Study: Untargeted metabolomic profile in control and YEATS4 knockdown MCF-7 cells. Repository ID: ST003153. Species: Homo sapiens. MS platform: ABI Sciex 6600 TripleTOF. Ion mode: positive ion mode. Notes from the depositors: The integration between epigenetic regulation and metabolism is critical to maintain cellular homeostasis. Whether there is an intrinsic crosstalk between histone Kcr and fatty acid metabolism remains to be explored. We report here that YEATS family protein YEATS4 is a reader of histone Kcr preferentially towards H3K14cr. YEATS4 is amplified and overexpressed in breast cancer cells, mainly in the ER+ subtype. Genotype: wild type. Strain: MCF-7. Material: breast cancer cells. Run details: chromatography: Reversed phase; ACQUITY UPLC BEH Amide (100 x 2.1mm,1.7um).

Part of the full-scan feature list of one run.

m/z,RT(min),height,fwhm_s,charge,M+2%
74.062,6.39,4.4e3,24,-,-
437.205,6.39,4.2e3,3,-,-
476.264,6.39,4.1e3,3,1,-
340.104,6.39,2.8e3,4,-,-
231.106,6.39,2.5e3,16,-,-
304.073,6.39,1.6e3,3,-,-
204.094,6.39,1.6e3,8,-,-
549.116,6.39,1.3e3,9,-,-
272.182,6.40,8.8e3,5,1,-
144.070,6.40,4.2e3,3,-,-
304.199,6.40,3.4e3,3,-,-
222.900,6.40,3.3e3,19,-,-
235.921,6.40,2.8e3,19,-,-
209.146,6.40,2.5e3,3,-,-
457.131,6.40,2.1e3,5,-,-
169.139,6.40,1.7e3,8,-,-
387.213,6.40,1.6e3,4,-,-
109.079,6.40,1.4e3,28,-,-
405.162,6.40,1.4e3,5,-,-
116.074,6.41,4.4e3,22,-,-
275.062,6.41,3.3e3,3,-,-
233.923,6.41,3.0e3,20,-,-
132.081,6.41,2.7e3,15,-,-
171.101,6.41,2.2e3,19,-,-
105.956,6.41,1.9e3,22,-,-
368.036,6.41,1.6e3,23,-,-
536.188,6.41,1.4e3,10,-,-
252.117,6.42,7.3e3,4,-,-
348.083,6.42,3.2e3,8,-,-
214.066,6.42,2.8e3,10,-,-
433.220,6.42,2.7e3,3,-,-
951.337,6.42,2.1e3,3,-,-
429.212,6.42,1.8e3,8,-,-
378.193,6.42,1.3e3,3,-,-
347.206,6.44,4.7e3,4,-,-
198.091,6.45,7.4e3,16,1,-
201.206,6.45,3.6e3,3,-,-
472.267,6.45,1.4e3,9,-,-
415.160,6.46,1.3e4,3,1,-
260.182,6.46,9.2e3,7,1,-
431.131,6.46,4.8e3,4,-,-
219.105,6.46,3.9e3,4,-,-
1060.272,6.46,2.1e3,3,-,-
393.176,6.46,2.1e3,4,-,-
62.930,6.46,2.0e3,22,-,-
152.075,6.46,1.8e3,24,-,-
1060.609,6.46,1.8e3,3,-,-
1059.605,6.46,1.7e3,3,-,-
427.155,6.46,1.6e3,9,-,-
502.281,6.46,1.4e3,4,-,-
636.312,6.46,1.3e3,4,-,-
375.237,6.46,1.3e3,5,-,-
1083.285,6.47,2.2e3,3,3,-
187.078,6.47,1.9e3,3,-,-
889.282,6.47,1.6e3,5,-,-
759.440,6.48,2.2e3,4,1,-
380.222,6.48,1.9e3,4,-,-
784.491,6.48,1.9e3,4,-,-
889.024,6.48,1.5e3,5,-,-
256.104,6.50,7.4e3,6,-,-
227.111,6.50,6.6e3,4,-,-
362.096,6.50,2.3e3,9,-,-
474.277,6.50,2.3e3,4,-,-
807.433,6.50,2.0e3,6,1,-
545.352,6.50,1.6e3,12,-,-
889.034,6.50,1.5e3,6,-,-
285.130,6.51,6.2e3,4,-,-
495.199,6.51,5.6e3,3,1,-
220.902,6.51,3.2e3,20,-,-
473.218,6.51,3.1e3,4,-,-
235.100,6.51,2.1e3,4,-,-
888.776,6.51,1.6e3,6,-,-
862.498,6.51,1.3e3,4,2,-
551.265,6.52,3.0e3,4,1,-
261.154,6.52,3.0e3,3,-,-
529.282,6.52,2.2e3,4,1,-
270.155,6.52,2.1e3,6,-,-
531.216,6.52,2.0e3,3,-,-
169.139,6.52,1.7e3,15,-,-
355.947,6.52,1.7e3,21,-,-
937.482,6.52,1.5e3,6,1,-
323.076,6.52,1.5e3,5,-,-
419.131,6.52,1.4e3,4,-,-
98.978,6.53,6.6e3,27,-,-
353.949,6.53,3.1e3,22,-,-
513.144,6.53,2.9e3,4,-,-
144.986,6.53,2.8e3,23,-,-
267.104,6.53,2.5e3,4,-,-
681.351,6.53,1.6e3,4,2,-
215.089,6.53,1.5e3,3,-,-
276.130,6.54,8.8e3,5,1,-
536.132,6.54,4.5e3,3,-,-
634.357,6.54,2.5e3,8,1,-
347.206,6.54,1.9e3,3,-,-
450.146,6.54,1.7e3,4,-,-
558.114,6.54,1.6e3,4,-,-
399.203,6.56,8.2e3,3,1,-
316.163,6.56,6.7e3,3,1,-
622.307,6.56,4.7e3,3,1,-
249.116,6.56,4.0e3,4,-,-
298.111,6.56,2.8e3,6,-,-
600.322,6.56,2.2e3,5,-,-
445.171,6.56,1.8e3,3,-,-
241.139,6.56,1.8e3,5,-,-
236.651,6.57,3.7e3,4,-,-
355.105,6.57,2.9e3,6,-,-
441.188,6.57,2.4e3,5,-,-
342.178,6.57,2.1e3,5,-,-
222.061,6.57,1.4e3,5,-,-
463.171,6.57,1.3e3,5,-,-
417.226,6.58,4.8e3,4,-,-
373.093,6.58,4.4e3,3,-,-
359.170,6.58,3.8e3,5,-,-
204.094,6.58,3.8e3,5,-,-
444.263,6.58,2.1e3,5,-,-
548.297,6.58,1.8e3,6,2,-
412.715,6.58,1.8e3,5,-,-
1095.590,6.58,1.7e3,4,1,-
186.082,6.58,1.6e3,5,-,-
389.065,6.58,1.4e3,4,-,-
353.108,6.58,1.4e3,3,-,-
345.098,6.60,7.6e3,10,-,-
175.125,6.60,6.2e3,22,-,-
373.222,6.60,5.6e3,3,-,-
387.167,6.60,3.7e3,3,-,-
363.165,6.60,3.6e3,3,-,-
488.257,6.60,2.3e3,4,1,-
473.777,6.60,2.1e3,12,1,-
409.152,6.60,1.6e3,3,-,-
435.102,6.60,1.5e3,3,-,-
332.088,6.61,8.8e3,10,-,-
419.205,6.61,6.1e3,3,-,-
388.208,6.61,3.5e3,4,-,-
733.320,6.61,2.6e3,4,1,-
178.064,6.61,2.2e3,19,-,-
606.188,6.61,1.9e3,4,-,-
276.177,6.62,1.3e4,5,1,-
982.437,6.62,4.2e3,4,1,-
286.151,6.62,3.5e3,6,-,-
507.285,6.62,1.9e3,4,-,-
560.101,6.64,6.6e3,3,1,-
302.146,6.64,4.8e3,6,1,-
210.095,6.64,4.2e3,5,-,-
249.105,6.64,4.0e3,4,-,-
399.160,6.64,2.1e3,6,-,-
404.716,6.64,2.0e3,5,2,-
317.205,6.64,1.9e3,6,-,-
669.345,6.64,1.8e3,4,-,-
433.209,6.64,1.4e3,3,-,-
808.430,6.65,5.8e3,5,1,-
274.113,6.65,4.9e3,5,-,-
275.145,6.65,4.7e3,3,-,-
530.800,6.65,3.3e3,4,2,-
486.246,6.65,3.2e3,5,-,-
529.331,6.65,2.1e3,6,1,-
867.324,6.65,1.4e3,6,2,-
361.186,6.66,1.1e4,3,-,-
666.159,6.66,3.6e3,4,1,-
248.169,6.66,2.6e3,5,-,-
470.278,6.66,2.1e3,4,-,-
187.077,6.66,1.6e3,4,-,-
514.280,6.66,1.6e3,3,-,-
1008.217,6.66,1.5e3,4,3,-
1015.547,6.66,1.4e3,4,-,-
1002.899,6.66,1.3e3,3,3,-
413.217,6.66,1.3e3,2,-,-
385.186,6.68,1.2e4,4,1,-
244.174,6.68,5.2e3,5,-,-
375.130,6.68,5.2e3,3,-,-
250.996,6.68,4.4e3,23,-,-
361.071,6.68,2.3e3,10,-,-
300.167,6.68,1.6e3,5,-,-
432.237,6.68,1.5e3,4,-,-
474.276,6.69,6.9e3,3,-,-
458.290,6.69,4.9e3,4,1,-
328.125,6.69,2.7e3,3,-,-
396.157,6.70,7.0e3,2,-,-
1053.477,6.70,6.4e3,3,1,-
671.350,6.70,3.2e3,5,1,-
578.323,6.70,2.7e3,4,-,-
374.228,6.70,2.7e3,4,-,-
447.238,6.70,2.0e3,3,-,-
315.092,6.72,1.2e4,2,-,-
338.079,6.72,8.1e3,3,-,-
132.069,6.72,6.1e3,4,-,-
304.071,6.72,5.0e3,4,-,-
307.091,6.72,3.8e3,14,-,-
292.113,6.72,3.8e3,5,-,-
387.168,6.72,3.4e3,4,-,-
740.385,6.72,3.2e3,4,1,-
495.119,6.72,3.1e3,4,-,-
442.164,6.72,3.0e3,3,1,-
550.150,6.72,2.0e3,5,-,-
323.114,6.72,1.7e3,13,-,-
321.098,6.72,1.3e3,5,-,-
344.078,6.73,1.4e4,4,-,-
470.162,6.73,6.6e3,18,1,-
391.197,6.73,5.6e3,3,-,-
295.113,6.73,4.7e3,2,-,-
112.053,6.73,4.7e3,4,-,-
262.061,6.73,4.4e3,3,-,-
272.097,6.73,3.9e3,5,-,-
252.117,6.73,3.2e3,20,1,-
403.211,6.73,3.0e3,3,-,-
136.925,6.73,2.3e3,3,-,-
504.045,6.73,2.2e3,3,-,-
172.972,6.73,1.3e3,4,-,-
336.100,6.73,1.3e3,4,-,-
521.123,6.74,7.5e3,3,-,-
452.064,6.74,6.1e3,3,-,-
556.293,6.74,4.2e3,4,2,-
397.180,6.74,3.7e3,9,1,-
468.113,6.74,3.7e3,4,-,-
450.102,6.74,3.2e3,2,-,-
113.003,6.74,3.0e3,6,-,-
362.098,6.74,2.6e3,6,-,-
439.236,6.74,2.5e3,4,-,-
857.487,6.74,2.3e3,3,2,-
410.010,6.74,2.3e3,3,-,-
587.142,6.74,2.2e3,4,-,-
530.044,6.74,2.0e3,3,-,-
182.086,6.74,1.3e3,25,-,-
695.162,6.75,9.8e3,3,1,9
282.129,6.75,6.4e3,6,-,-
347.021,6.75,5.6e3,10,-,-
977.178,6.75,5.0e3,3,1,21
488.254,6.75,4.9e3,7,-,-
431.088,6.75,4.3e3,4,-,-
694.157,6.75,3.1e3,4,-,-
418.222,6.75,2.5e3,3,-,-
191.072,6.75,2.5e3,3,-,-
652.078,6.75,2.4e3,3,-,-
425.219,6.75,2.2e3,3,-,-
245.067,6.75,2.0e3,5,-,-
432.249,6.75,1.4e3,3,-,-
264.117,6.75,1.4e3,6,-,-
393.160,6.75,1.3e3,4,-,-
433.221,6.76,7.2e3,3,-,-
915.214,6.76,4.0e3,5,-,-
458.245,6.76,3.5e3,3,-,-
119.038,6.76,2.9e3,11,-,-
536.185,6.76,1.8e3,19,-,-
444.187,6.76,1.6e3,6,-,-
222.105,6.76,1.6e3,4,-,-
1038.197,6.76,1.5e3,3,-,-
846.997,6.76,1.3e3,4,-,-
690.123,6.76,1.3e3,6,-,-
572.089,6.77,4.3e3,3,-,-
798.183,6.77,3.0e3,3,-,-
653.173,6.77,1.9e3,4,-,-
826.071,6.78,1.2e4,3,1,10
98.063,6.78,9.8e3,4,-,-
325.056,6.78,8.3e3,4,-,-
109.031,6.78,7.5e3,4,-,-
127.043,6.78,7.2e3,4,-,-
97.031,6.78,5.8e3,5,-,-
1034.116,6.78,5.6e3,4,1,-
1029.162,6.78,5.0e3,3,-,-
831.029,6.78,4.6e3,5,1,-
610.272,6.78,4.0e3,3,-,-
752.105,6.78,3.2e3,5,-,-
83.012,6.78,2.6e3,8,-,-
741.154,6.78,2.2e3,5,1,-
920.183,6.78,1.5e3,3,-,-
203.477,6.78,1.3e3,4,-,-
646.065,6.79,1.3e4,5,1,-
69.035,6.79,2.0e3,3,-,-
916.215,6.79,1.5e3,6,1,-
114.058,6.79,1.5e3,6,-,-
137.645,6.79,1.5e3,3,-,-
491.266,6.79,1.3e3,5,-,-
108.047,6.80,6.3e3,3,-,-
1050.088,6.80,2.3e3,6,1,27
1156.120,6.80,2.1e3,4,-,-
379.142,6.80,1.9e3,7,-,-
150.059,6.80,1.9e3,3,-,-
421.081,6.80,1.8e3,4,-,-
223.105,6.80,1.6e3,3,-,-
227.074,6.80,1.3e3,4,-,-
80.975,6.81,3.8e3,3,-,-
551.172,6.81,3.8e3,5,-,-
289.060,6.81,3.1e3,18,-,-
339.153,6.81,2.9e3,3,-,-
780.138,6.81,2.2e3,3,-,-
180.058,6.81,2.1e3,7,-,-
80.051,6.81,2.1e3,10,-,-
364.078,6.81,2.0e3,6,-,-
488.261,6.82,3.7e3,6,-,-
380.141,6.82,2.9e3,5,-,-
288.076,6.82,2.6e3,8,-,-
329.018,6.82,1.8e3,46,-,-
346.070,6.82,1.7e3,3,-,-
1068.165,6.83,5.3e3,4,1,-
471.251,6.83,3.5e3,4,-,-
655.104,6.83,2.9e3,3,-,-
371.330,6.83,2.7e3,82,-,-
307.093,6.83,2.6e3,8,-,-
859.506,6.83,2.1e3,4,-,-
231.106,6.83,2.0e3,14,-,-
768.412,6.83,1.9e3,4,1,-
323.117,6.83,1.8e3,10,-,-
529.082,6.83,1.7e3,6,-,-
527.305,6.83,1.7e3,3,-,-
825.423,6.83,1.4e3,6,1,-
1185.622,6.83,1.4e3,3,-,-
683.118,6.85,6.7e3,5,2,-
662.104,6.85,3.9e3,6,-,-
747.371,6.85,3.2e3,3,2,-
176.109,6.85,2.4e3,15,-,-
645.333,6.85,2.2e3,3,-,-
836.168,6.85,2.2e3,4,-,-
544.256,6.85,2.1e3,4,-,-
413.230,6.85,1.5e3,3,-,-
844.152,6.85,1.4e3,4,1,-
564.072,6.86,8.5e3,5,-,-
580.041,6.86,6.9e3,6,1,-
769.129,6.86,5.1e3,4,1,-
675.133,6.86,4.9e3,5,2,-
734.333,6.86,4.6e3,3,1,-
724.113,6.86,4.1e3,4,1,-
668.145,6.86,3.6e3,4,1,-
619.281,6.86,3.4e3,3,-,-
444.108,6.86,2.7e3,4,-,-
292.125,6.86,2.7e3,5,-,-
561.070,6.86,2.6e3,3,-,-
858.143,6.86,2.6e3,6,-,-
1014.693,6.86,2.6e3,4,2,-
1007.208,6.86,2.5e3,4,-,-
601.359,6.86,2.5e3,6,1,-
291.074,6.86,2.2e3,6,-,-
546.225,6.86,2.1e3,5,-,-
689.139,6.86,1.8e3,4,-,-
760.424,6.86,1.8e3,5,-,-
178.042,6.86,1.6e3,7,-,-
659.869,6.86,1.6e3,6,2,-
703.102,6.86,1.6e3,4,-,-
769.631,6.86,1.6e3,4,2,-
210.975,6.86,1.5e3,7,-,-
331.563,6.86,1.3e3,6,-,-
234.095,6.87,1.3e4,11,-,-
375.203,6.87,4.9e3,3,-,-
317.205,6.87,3.0e3,6,-,-
192.039,6.87,1.9e3,17,-,-
318.140,6.87,1.9e3,4,-,-
492.209,6.87,1.8e3,4,-,-
250.101,6.87,1.8e3,13,-,-
679.157,6.87,1.4e3,5,-,-
150.031,6.87,1.4e3,6,-,-
482.120,6.87,1.3e3,6,-,-
801.480,6.88,8.5e3,3,-,-
370.068,6.88,7.3e3,9,1,-
768.122,6.88,6.3e3,6,-,-
416.241,6.88,6.2e3,6,1,-
568.207,6.88,4.3e3,3,-,-
1033.204,6.88,3.5e3,5,1,22
185.083,6.88,3.1e3,13,-,-
133.065,6.88,3.0e3,7,-,-
357.069,6.88,3.0e3,3,-,-
365.152,6.88,2.8e3,7,-,-
347.181,6.88,2.5e3,4,-,-
431.245,6.88,2.4e3,3,-,-
386.033,6.88,2.3e3,13,-,-
531.157,6.88,2.3e3,9,-,-
874.114,6.88,2.2e3,4,-,-
690.142,6.88,2.2e3,4,1,-
362.171,6.88,2.1e3,4,-,-
573.234,6.88,1.7e3,5,-,-
819.438,6.88,1.7e3,4,-,-
152.075,6.88,1.5e3,25,-,-
146.032,6.88,1.4e3,14,-,-
221.067,6.88,1.4e3,41,-,-
1025.681,6.88,1.3e3,4,-,-
546.052,6.88,1.3e3,6,-,-
88.041,6.88,1.3e3,14,-,-
205.093,6.89,6.2e3,45,-,-
279.170,6.89,4.9e3,80,-,-
218.158,6.89,4.1e3,4,-,-
456.228,6.89,3.0e3,3,-,-
561.326,6.89,2.1e3,8,-,-
242.089,6.89,2.0e3,3,-,-
573.240,6.89,2.0e3,7,-,-
374.114,6.89,1.9e3,4,-,-
182.064,6.89,1.9e3,3,-,-
452.063,6.89,1.9e3,13,-,-
756.928,6.89,1.6e3,3,-,-
682.152,6.89,1.4e3,5,-,-
717.140,6.89,1.3e3,10,-,-
454.160,6.89,1.3e3,4,-,-
170.098,6.90,1.3e4,17,1,-
358.135,6.90,4.4e3,4,-,-
397.180,6.90,3.8e3,16,-,-
404.232,6.90,2.9e3,4,-,-
364.080,6.90,2.4e3,15,-,-
346.063,6.90,2.3e3,4,-,-
586.355,6.90,2.1e3,5,-,-
952.506,6.90,2.0e3,4,2,-
1014.580,6.90,1.6e3,3,-,-
100.078,6.90,1.3e3,27,-,-
111.077,6.91,3.5e3,5,-,-
756.417,6.91,2.3e3,4,-,-
